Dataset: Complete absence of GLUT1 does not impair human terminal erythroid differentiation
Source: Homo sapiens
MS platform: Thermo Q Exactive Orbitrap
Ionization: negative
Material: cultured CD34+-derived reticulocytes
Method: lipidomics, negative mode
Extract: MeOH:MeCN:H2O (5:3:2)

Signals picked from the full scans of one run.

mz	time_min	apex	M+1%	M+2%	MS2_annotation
886.6157	3.45	2.1e5	-	-
762.5446	3.45	2.0e5	-	-
830.6281	3.47	3.6e6	48	-
807.5876	3.47	7.8e5	42	-
829.6152	3.47	4.1e5	-	-
893.6762	3.47	4.0e5	51	-
856.5944	3.47	3.3e5	-	-
936.6310	3.47	2.0e5	61	-
750.5446	3.48	1.2e7	48	18
854.6278	3.48	5.6e6	50	15
776.5602	3.48	4.3e6	49	-
880.6437	3.48	2.2e6	55	-
896.6391	3.48	1.6e6	54	19
857.6028	3.48	7.4e5	55	-
700.5291	3.48	7.0e5	51	-
813.5408	3.48	4.1e5	45	20
832.5492	3.48	3.1e5	42	-
883.6191	3.48	3.0e5	43	-
806.5824	3.48	2.9e5	-	-
899.6128	3.48	2.1e5	41	-
823.5813	3.48	2.1e5	-	-
846.6237	3.49	4.3e6	50	15	PC 36:1, C44H86NO8P [M+CH3COO]-
843.6603	3.49	8.3e5	51	14
726.5450	3.49	8.2e5	46	18
849.5978	3.49	5.9e5	-	-
395.3893	3.49	2.4e5	25	-
869.6762	3.50	3.3e6	55	-
794.5727	3.50	1.3e6	47	15	C45H82NO8P [M-H]-
906.6600	3.50	4.1e5	52	-
744.5555	3.50	3.2e5	-	-
764.5596	3.50	2.3e5	45	-
872.6497	3.51	8.4e5	53	-
845.6329	3.51	4.2e5	-	-
895.6920	3.53	4.3e5	56	-
882.6591	3.53	5.6e5	54	15
697.3278	3.53	2.0e5	66	-
778.5765	3.54	2.2e6	50	19
908.6762	3.55	3.0e5	57	18
871.6917	3.56	9.4e5	52	14
874.6660	3.56	3.1e5	53	19
